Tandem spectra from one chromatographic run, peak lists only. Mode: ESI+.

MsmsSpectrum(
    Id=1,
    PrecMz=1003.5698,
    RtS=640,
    peaks=[(192.0570,76),(226.9517,77),(293.1585,73),(326.9417,79),(337.1656,73),(365.1522,77),(387.2120,77),(425.3503,150),(447.2501,84),(456.8576,82),(495.5613,81),(519.1729,73),(521.2975,79),(604.3618,122),(620.3735,79),(681.4088,87),(704.7255,97),(733.1531,74),(752.5009,81),(935.4196,87),(935.5699,999),(936.5726,580),(937.5784,196),(939.5941,96),(941.0772,76),(973.0955,74),(998.9322,91),(1001.5043,76)]
)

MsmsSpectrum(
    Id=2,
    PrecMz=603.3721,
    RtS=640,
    peaks=[(97.0135,87),(121.0258,102),(146.0936,81),(147.1154,79),(185.1297,94),(192.0620,81),(243.1649,90),(252.8690,81),(259.1361,79),(261.1329,92),(266.1810,76),(269.2226,83),(270.7728,83),(285.8127,89),(291.1879,87),(291.2558,85),(313.2712,233),(366.1599,83),(404.7158,90),(491.2227,79),(497.2672,105),(523.2745,198),(523.3249,85),(592.7850,78),(600.4222,118),(600.4393,214),(601.4556,369),(603.3638,999)]
)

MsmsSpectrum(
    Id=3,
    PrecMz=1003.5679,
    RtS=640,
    peaks=[(164.9211,85),(227.9510,82),(337.1830,78),(372.3405,75),(425.3564,148),(440.1969,71),(465.2228,73),(480.2039,84),(486.4920,93),(531.2683,100),(533.2796,73),(543.3884,80),(603.3746,75),(659.3616,171),(697.2039,77),(702.4904,75),(702.8497,82),(722.5835,94),(723.2899,73),(773.5215,171),(774.4934,77),(935.5616,999),(936.5717,742),(937.5767,203),(938.5655,256),(948.4406,73),(962.6312,78),(1003.5641,77)]
)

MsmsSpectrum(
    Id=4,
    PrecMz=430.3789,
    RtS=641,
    peaks=[(109.0993,192),(131.0820,121),(149.1316,159),(159.1151,114),(163.1495,222),(171.1127,124),(174.1331,108),(175.1036,116),(184.1163,124),(187.1470,126),(197.1300,139),(212.1486,121),(215.1364,119),(226.9491,792),(237.1626,119),(238.1659,134),(252.1784,131),(271.2021,116),(333.2546,131),(355.3128,141),(361.2102,116),(411.3589,212),(412.3528,116),(427.3055,159),(427.3686,406),(428.3140,146),(428.3651,169),(430.3730,999)]
)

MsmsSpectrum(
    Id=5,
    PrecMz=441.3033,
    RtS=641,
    peaks=[(130.1561,597),(191.1831,451),(216.1038,585),(226.9447,426),(238.9068,682),(240.8952,548),(306.8919,962),(313.2707,731),(319.1636,451),(359.3213,500),(371.1546,451),(380.9193,524),(407.2021,439),(407.4351,548),(438.3758,439),(438.5010,390),(439.2744,999),(439.3470,914),(439.5038,292)]
)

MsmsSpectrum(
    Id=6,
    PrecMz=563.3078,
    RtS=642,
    peaks=[(142.9375,825),(197.0595,133),(226.9473,953),(294.9325,316),(362.9231,449),(430.9138,350),(433.2804,130),(434.2445,147),(435.2508,526),(436.2514,152),(447.2177,314),(461.2275,159),(462.2414,200),(470.0917,130),(501.2484,130),(507.2710,147),(517.3147,133),(518.2729,169),(523.2810,999),(524.3181,229),(534.2555,236),(535.2736,444),(536.2641,152),(536.3074,280),(560.3951,292),(560.5152,130),(561.2781,128),(561.4067,434)]
)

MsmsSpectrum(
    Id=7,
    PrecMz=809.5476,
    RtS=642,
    peaks=[(97.1019,176),(146.1138,382),(149.1262,192),(205.0830,189),(226.9508,297),(301.0876,280),(301.1869,192),(313.2738,213),(457.2047,206),(465.2119,182),(471.2085,206),(497.3051,999),(498.3098,473),(499.2495,230),(499.3047,223),(534.2738,179),(569.3303,368),(597.3462,179),(639.3670,675),(640.3691,364),(641.3764,263),(680.3984,196),(714.7040,213),(721.4482,452),(722.4431,344),(723.4464,243),(791.5380,297),(807.5236,847)]
)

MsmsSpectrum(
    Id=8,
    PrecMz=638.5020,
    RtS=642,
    peaks=[(133.0608,69),(179.0689,80),(189.1222,77),(192.0706,67),(211.0922,66),(226.9487,63),(254.2925,63),(286.2777,73),(304.2864,71),(313.2571,71),(326.2256,63),(327.2077,66),(341.3483,64),(362.9210,99),(379.2398,124),(380.2405,63),(430.8989,130),(457.2643,63),(483.3196,82),(562.2812,74),(569.3782,64),(635.4390,64),(635.4745,258),(636.3157,98),(636.4115,95),(636.4794,87),(636.5613,92),(638.4945,999)]
)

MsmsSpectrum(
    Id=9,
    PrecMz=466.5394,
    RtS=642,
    peaks=[(101.0021,81),(181.0801,81),(189.0045,93),(192.0609,165),(194.0698,75),(210.1563,81),(212.1635,79),(226.9669,75),(241.9533,73),(242.2847,75),(253.1068,87),(256.2674,83),(269.2688,81),(270.2421,147),(300.2343,89),(329.2451,87),(382.3275,70),(385.2129,107),(427.3017,121),(444.3542,79),(463.3344,62),(464.4112,95),(464.4259,66),(464.4812,79),(464.9617,73),(466.5352,999)]
)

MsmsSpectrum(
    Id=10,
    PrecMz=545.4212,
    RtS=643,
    peaks=[(145.0995,105),(158.9669,89),(204.1093,91),(215.1485,101),(216.9184,76),(219.0989,74),(226.9518,86),(227.1347,76),(237.0615,76),(288.2140,108),(293.1650,70),(297.1727,80),(306.8889,97),(323.1484,101),(355.2288,76),(418.1886,86),(419.2820,137),(432.9035,70),(465.3916,76),(471.3526,89),(502.4968,148),(503.3866,72),(541.2618,80),(542.5069,131),(543.3391,120),(543.3997,150),(543.4612,228),(545.4149,999)]
)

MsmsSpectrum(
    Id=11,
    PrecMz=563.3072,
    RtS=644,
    peaks=[(142.9391,72),(158.9632,47),(159.9624,27),(205.0719,26),(226.8772,27),(294.9389,36),(362.9229,94),(363.9174,27),(433.2098,44),(435.2537,57),(436.2563,43),(437.2531,32),(447.2177,75),(447.2503,42),(448.2444,37),(461.2291,57),(462.2366,50),(498.9012,27),(507.2716,38),(517.2662,36),(523.2871,41),(534.2667,29),(535.2800,135),(535.2990,137),(536.3015,79),(560.3892,65),(561.4021,53),(563.3002,999)]
)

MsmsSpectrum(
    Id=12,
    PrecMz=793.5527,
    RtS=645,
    peaks=[(164.9160,61),(175.0751,59),(184.0712,62),(184.1305,64),(185.0443,56),(201.0331,73),(211.9927,56),(243.0861,60),(301.0870,78),(319.2194,107),(324.2696,61),(355.2853,57),(383.3599,55),(385.1976,62),(441.3054,75),(461.3503,56),(472.2739,61),(475.3369,56),(496.7581,56),(497.3085,312),(498.3124,92),(524.8436,56),(537.3029,243),(655.4847,59),(660.7872,75),(660.8615,59),(791.5267,154),(793.5415,999)]
)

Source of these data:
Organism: Cyanobacteria
Instrument: maXis
Preparation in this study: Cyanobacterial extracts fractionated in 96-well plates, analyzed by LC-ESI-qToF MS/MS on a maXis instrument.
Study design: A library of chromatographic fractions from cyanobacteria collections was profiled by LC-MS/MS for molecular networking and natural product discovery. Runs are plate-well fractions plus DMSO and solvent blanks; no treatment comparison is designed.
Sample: method: LC-ESI-qToF MS/MS, maXis
Project: Cyanobacteria
